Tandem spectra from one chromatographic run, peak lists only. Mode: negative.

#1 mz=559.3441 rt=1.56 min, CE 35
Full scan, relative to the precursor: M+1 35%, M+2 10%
mz,intensity
112.9850,100
113.9882,4
278.0281,3
375.9523,3

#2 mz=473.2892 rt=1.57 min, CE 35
mz,intensity
68.9952,29
112.9849,100
151.1324,4
210.8228,3
311.8276,4
397.8340,3
461.7084,4

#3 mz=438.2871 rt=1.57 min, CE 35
mz,intensity
79.2833,24
79.4969,22
81.5779,22
89.2710,24
89.7412,21
147.2674,28
147.2848,36
147.2947,31
147.3041,41
147.3130,93
147.3230,48
147.3319,30
173.4022,100
173.4113,62
178.6868,23
183.6750,22
359.6794,27
365.2774,23

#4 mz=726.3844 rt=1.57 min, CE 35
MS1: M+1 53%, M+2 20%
mz,intensity
97.9329,8
99.9090,9
112.9857,100
215.0737,10
220.1904,8
264.8189,9
290.1899,11
315.3530,10
454.7238,10
488.7143,10
546.9271,12

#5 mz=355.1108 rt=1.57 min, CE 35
mz,intensity
68.9952,53
106.0096,9
112.9850,100
136.9850,21
318.2060,11
335.3739,10

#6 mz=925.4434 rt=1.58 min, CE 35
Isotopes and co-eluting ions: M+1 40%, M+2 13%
mz,intensity
96.1269,7
118.9272,11
130.0585,11
203.9287,11
297.2213,13
312.0465,13
404.2520,14
409.9830,13
428.1279,13
435.4059,16
445.3796,14
879.4239,15
925.4420,100

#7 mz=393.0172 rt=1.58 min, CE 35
mz,intensity
71.0133,100
122.1358,16
124.9045,16
139.9173,15
171.9579,17
262.3056,16

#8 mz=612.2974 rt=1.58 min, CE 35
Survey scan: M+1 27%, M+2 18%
mz,intensity
105.9293,4
112.9849,100
127.9841,4
142.0009,4
173.9769,5
209.8145,5
230.8025,4
278.7719,4
278.7926,5
421.1786,5
501.0913,5
574.2903,8

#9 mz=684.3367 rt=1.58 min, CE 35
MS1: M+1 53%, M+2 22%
mz,intensity
100.0726,7
105.9012,7
112.9848,100
127.9432,8
210.8287,7
251.9253,7
256.9271,6
274.8769,6
326.0540,7
511.0526,7

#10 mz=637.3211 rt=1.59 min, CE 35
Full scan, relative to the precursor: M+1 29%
mz,intensity
78.0712,13
93.9564,11
96.9328,10
112.9849,100
129.1607,10
134.9425,13
189.1411,13
208.9176,12
248.7639,12
348.3592,13

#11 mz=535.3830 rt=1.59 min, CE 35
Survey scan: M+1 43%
mz,intensity
86.9619,14
89.0238,100
184.0257,12
203.2172,15
257.0648,13
279.3372,15
280.1118,13
300.7899,15
302.1165,13
344.2493,16
355.1118,16
429.4777,12
429.8904,13
474.7607,15

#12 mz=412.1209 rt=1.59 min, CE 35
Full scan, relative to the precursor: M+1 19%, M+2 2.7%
mz,intensity
68.9951,37
112.9848,100

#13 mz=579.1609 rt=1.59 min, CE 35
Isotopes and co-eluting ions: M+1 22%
mz,intensity
112.9849,100
168.1096,10
204.2095,12
358.6953,10
462.2789,11

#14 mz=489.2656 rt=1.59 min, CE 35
mz,intensity
68.9952,33
112.9849,100

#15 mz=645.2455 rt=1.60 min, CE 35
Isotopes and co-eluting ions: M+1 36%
mz,intensity
105.9505,7
118.9921,9
211.9328,6
232.2511,6
268.9816,100
296.0758,7
312.9717,19
336.8952,6
609.2963,9

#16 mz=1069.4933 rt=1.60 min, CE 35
mz,intensity
127.0086,29
183.1469,32
195.9740,35
217.0680,39
447.9656,38
492.9287,41
628.4732,41
1069.4945,100

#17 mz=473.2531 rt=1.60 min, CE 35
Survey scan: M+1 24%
mz,intensity
68.9952,26
98.1362,4
112.9849,100
128.1007,4
140.1636,5
247.1553,5
288.2930,5
307.0197,4

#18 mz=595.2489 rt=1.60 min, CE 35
mz,intensity
100.1288,14
105.9725,16
112.9848,60
176.8481,14
199.1397,14
205.8232,14
218.9851,100
262.9748,47
349.7383,14
383.7468,18
396.8016,16
417.7058,22
495.4766,15
539.0024,14

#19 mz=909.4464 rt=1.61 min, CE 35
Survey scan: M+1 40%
mz,intensity
117.0948,13
121.1309,17
121.1369,13
129.9302,17
154.8529,18
251.8308,23
355.7914,22
642.5266,21
764.6881,21
807.6887,25
863.4224,25
909.4500,100

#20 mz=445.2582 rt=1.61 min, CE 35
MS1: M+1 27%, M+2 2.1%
mz,intensity
68.9952,35
112.9849,100

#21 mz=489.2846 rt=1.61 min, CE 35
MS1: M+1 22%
mz,intensity
68.9952,32
112.9849,100
274.8172,3
341.8395,3
341.9813,3

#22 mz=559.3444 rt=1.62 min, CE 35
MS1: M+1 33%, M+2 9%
mz,intensity
75.9267,4
78.9709,4
112.9849,100
113.9883,5
170.0561,4
175.1371,5
182.1431,5
470.2325,6
507.9362,5
524.2450,6
524.2823,9

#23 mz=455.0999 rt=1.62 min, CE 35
mz,intensity
68.9953,14
72.9753,9
106.0196,11
112.9849,100
117.0631,11
122.1496,13
236.1062,14
259.7655,10
320.3736,12
391.2329,42
409.2437,39

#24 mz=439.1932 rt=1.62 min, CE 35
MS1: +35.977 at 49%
mz,intensity
110.1210,36
112.9849,100
133.1157,36
156.1510,41
267.2214,42
375.1628,41
386.2320,43
402.4445,46
411.1989,52

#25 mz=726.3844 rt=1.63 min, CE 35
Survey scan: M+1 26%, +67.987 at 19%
mz,intensity
95.0587,16
95.9971,17
98.0057,16
112.9857,100
149.8359,15
153.9267,16
174.1790,17
283.8708,18
330.9577,17
330.9803,62
393.3224,18
394.9726,18
419.1295,21
474.7720,17
500.2065,17
681.3716,30

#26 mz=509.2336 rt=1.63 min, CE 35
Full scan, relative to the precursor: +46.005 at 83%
mz,intensity
99.0196,25
112.9850,48
217.9102,25
270.9224,20
463.2292,100

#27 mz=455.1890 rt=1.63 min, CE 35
mz,intensity
68.9952,16
105.9835,16
112.9849,100
250.7547,13
290.9829,14
390.0822,14
391.2327,47
409.2426,45

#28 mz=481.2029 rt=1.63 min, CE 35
mz,intensity
112.9850,100
128.8303,25
244.8571,29

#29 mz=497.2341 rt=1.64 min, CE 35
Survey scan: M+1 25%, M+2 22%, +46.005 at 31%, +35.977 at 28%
mz,intensity
77.9317,17
112.9851,42
120.0267,18
153.0666,25
165.0678,38
167.1936,16
172.0028,18
223.0351,17
253.3172,17
259.2156,18
264.7516,17
273.2647,17
274.9823,19
330.1497,20
398.0373,20
402.7093,18
405.4329,21
407.2043,25
440.3025,24
451.2296,100
453.2073,29
467.2593,22

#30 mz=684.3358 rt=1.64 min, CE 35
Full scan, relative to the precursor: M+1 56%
mz,intensity
104.0902,15
105.9339,26
112.9847,100
113.9898,18
153.9036,20
161.1980,16
213.8166,17
269.1118,17
368.9754,23
402.8912,16
458.2623,21
525.6324,17
626.4122,17
638.2173,21
638.3665,34
664.0814,19

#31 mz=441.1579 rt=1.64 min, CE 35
mz,intensity
68.9952,33
87.9097,8
112.9849,100
174.9550,8
174.9737,8
294.3468,8
316.9814,9
330.9789,12
395.2033,24

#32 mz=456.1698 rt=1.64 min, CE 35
mz,intensity
68.9953,19
94.8895,16
103.9020,13
112.9849,100
124.0069,38
191.1049,13
338.1993,16
352.1606,18
368.1908,16
376.2354,14
380.6809,18
410.2032,54
410.2404,21

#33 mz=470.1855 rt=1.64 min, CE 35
mz,intensity
112.9850,100
142.8547,25
209.8854,19
213.8658,20
424.2184,50

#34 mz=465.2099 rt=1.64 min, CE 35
mz,intensity
89.0238,100
101.9577,35
104.0667,41
112.9849,82
133.0503,56
184.1080,54
269.1616,35
279.1671,35
428.9289,35
465.2107,36

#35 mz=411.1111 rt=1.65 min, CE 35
mz,intensity
68.9953,24
70.9371,14
78.9220,16
112.9850,100
126.8844,15
127.0799,15
248.1951,14
310.8682,15
365.1818,20

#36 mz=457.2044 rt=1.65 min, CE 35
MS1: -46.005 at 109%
mz,intensity
68.9953,20
90.8661,13
112.9850,100
163.1098,13
321.7636,15
360.3319,15
411.1987,69
411.2359,43
421.2186,26
439.4049,15

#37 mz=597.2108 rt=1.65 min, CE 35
mz,intensity
112.9852,76
174.0778,31
318.9785,34
368.9750,43
419.0405,30
498.2313,31
530.5815,35
551.2953,100
574.7696,31
591.7891,30

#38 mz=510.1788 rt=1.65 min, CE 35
mz,intensity
96.0763,19
105.9755,21
112.9849,100
193.8819,19
273.9032,20
437.0675,21
464.2263,27

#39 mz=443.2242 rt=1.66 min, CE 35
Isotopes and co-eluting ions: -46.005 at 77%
mz,intensity
68.1018,11
68.9952,32
112.9849,100
161.9517,10
177.1741,11
252.1354,12
375.1784,10
397.2200,62

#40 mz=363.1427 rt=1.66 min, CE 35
mz,intensity
118.9921,38
168.9886,97
318.9783,100
327.1651,4

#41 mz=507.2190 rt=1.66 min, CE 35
mz,intensity
78.9472,9
168.9882,27
175.0968,36
176.0016,10
230.9989,11
235.8139,10
246.9245,11
258.0248,11
318.9783,100
323.8225,10
362.9695,14
461.2130,21
479.2621,20

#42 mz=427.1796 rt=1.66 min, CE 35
mz,intensity
68.9950,27
70.9859,18
112.9850,100
113.9534,19
153.0663,27
192.9878,28
202.8915,19
209.9362,21
229.0724,20
304.9159,20
342.9778,57
381.1910,35

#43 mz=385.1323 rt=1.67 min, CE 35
mz,intensity
68.9952,22
80.9303,17
109.0055,17
112.9849,100
121.9427,16
160.1564,15
273.9707,22
289.8612,19
309.1563,23
339.1653,76

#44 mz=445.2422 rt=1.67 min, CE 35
mz,intensity
68.9951,25
94.0860,3
99.0163,3
100.9328,4
112.9849,71
118.9918,18
135.0304,3
341.1805,4
380.4298,3
380.9749,100
399.2042,6
399.2352,12
409.2182,3
415.1989,3

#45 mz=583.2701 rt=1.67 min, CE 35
mz,intensity
112.9850,44
136.9520,25
159.9640,22
168.9884,38
231.8830,24
276.0201,27
305.1256,26
368.9744,100
378.9919,23
406.9970,28
442.8224,23
493.2415,25
517.2390,52
537.2094,27
537.2776,89
547.2477,52

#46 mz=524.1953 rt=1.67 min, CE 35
mz,intensity
84.9439,22
112.9849,100
177.0264,27
283.1094,38
313.7041,25

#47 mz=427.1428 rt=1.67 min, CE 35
mz,intensity
112.9849,100
184.8207,19
269.0811,18
337.3300,18
342.9773,29
368.6856,22
381.2141,30
383.2009,20

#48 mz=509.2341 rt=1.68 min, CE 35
mz,intensity
93.9779,18
112.9849,24
157.1272,18
168.9887,61
218.9846,22
224.2341,20
232.9193,20
243.1463,19
272.1879,19
291.7014,22
318.9781,26
329.2318,31
354.9354,19
368.9753,100
418.9723,26
426.2432,20
463.2294,93
463.2666,73
473.2499,31
493.0423,20

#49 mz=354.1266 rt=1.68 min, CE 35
mz,intensity
68.9952,52
112.9848,100
119.9750,21
127.0504,22
168.1099,26
170.9910,18
209.0226,18
226.0194,24
249.9822,29

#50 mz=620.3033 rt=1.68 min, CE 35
mz,intensity
88.9711,21
89.9106,22
175.1976,22
318.9783,100
320.3192,25
574.3044,39

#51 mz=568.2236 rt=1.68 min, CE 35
mz,intensity
157.2000,21
167.8882,20
186.0008,22
250.2139,19
266.0191,20
368.9742,29
395.3992,19
503.4593,19
504.2565,23
511.4836,20
522.2661,100
522.3031,61

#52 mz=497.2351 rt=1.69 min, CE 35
mz,intensity
112.9850,36
201.8947,15
214.0951,16
291.1037,17
295.1757,19
312.1502,15
368.9746,29
376.6888,16
407.2047,20
451.1973,19
451.2296,84
451.2665,100
451.3279,64

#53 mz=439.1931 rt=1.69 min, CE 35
mz,intensity
83.9288,57
88.1252,53
112.9850,95
139.9522,60
151.1532,78
152.8245,58
229.0965,61
336.0078,59
393.1777,100
411.2321,81
439.1967,83

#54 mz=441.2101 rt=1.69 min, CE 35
mz,intensity
111.0829,26
112.9850,100
141.1668,26
197.7951,28
278.9602,26
288.2144,24
388.7961,28
395.2028,42

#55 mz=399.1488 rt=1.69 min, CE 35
mz,intensity
112.9849,76
229.9968,34
316.7744,33
321.1555,44
353.1807,100
353.2191,57

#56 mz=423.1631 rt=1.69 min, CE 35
mz,intensity
81.0975,63
108.1420,73
184.8714,69
208.8602,63
261.2034,100
278.9016,69
282.2354,69

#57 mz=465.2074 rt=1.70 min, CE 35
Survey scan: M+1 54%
mz,intensity
76.0616,73
79.0188,51
89.0239,100
96.9596,63
112.9854,69
142.0474,57
153.0663,76
255.3080,64
364.4105,64
419.1997,71
419.3334,59

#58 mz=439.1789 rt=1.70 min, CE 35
mz,intensity
79.9967,61
112.9850,100
242.0148,70
271.0998,65
282.7467,81

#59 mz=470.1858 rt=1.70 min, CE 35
mz,intensity
103.8678,26
112.9851,25
113.0352,25
168.1609,25
213.7581,23
253.1143,26
289.2991,26
326.8121,31
362.0410,27
370.2615,27
412.2177,42
424.2180,100
424.2529,32

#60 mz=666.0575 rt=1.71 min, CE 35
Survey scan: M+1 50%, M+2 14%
mz,intensity
184.0393,2
221.0595,1
249.0542,1
358.9985,2
486.0294,1
515.0434,1
543.0390,1
620.0646,4
636.0589,1
652.0538,1
666.0574,100

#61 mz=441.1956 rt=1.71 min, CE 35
mz,intensity
110.1228,34
112.9849,100
159.1737,30
236.8645,29
318.7764,35
395.1956,58

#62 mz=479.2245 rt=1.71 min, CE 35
mz,intensity
92.8577,21
96.9596,29
112.9847,26
217.9703,23
370.2596,23
435.2039,26
435.2357,100

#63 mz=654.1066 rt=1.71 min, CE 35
mz,intensity
102.9079,12
130.9289,12
137.8322,12
168.9885,46
218.9347,13
266.8574,14
304.1011,13
368.9751,100
401.2378,12
412.9635,13
462.3620,15
506.6788,13
564.3136,17
608.3667,14

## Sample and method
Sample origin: Homo sapiens
Acquired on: Obitrap ID-X Tribrid
Study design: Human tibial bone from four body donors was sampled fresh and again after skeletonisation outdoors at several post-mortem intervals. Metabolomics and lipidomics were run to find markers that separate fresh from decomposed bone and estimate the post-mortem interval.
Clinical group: deceased body donor
Method: HILIC, negative ESI, metabolomics
Material: tibial bone
Decomposition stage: Fresh
Time: 2-10 days (fresh, pre-placement)
Title: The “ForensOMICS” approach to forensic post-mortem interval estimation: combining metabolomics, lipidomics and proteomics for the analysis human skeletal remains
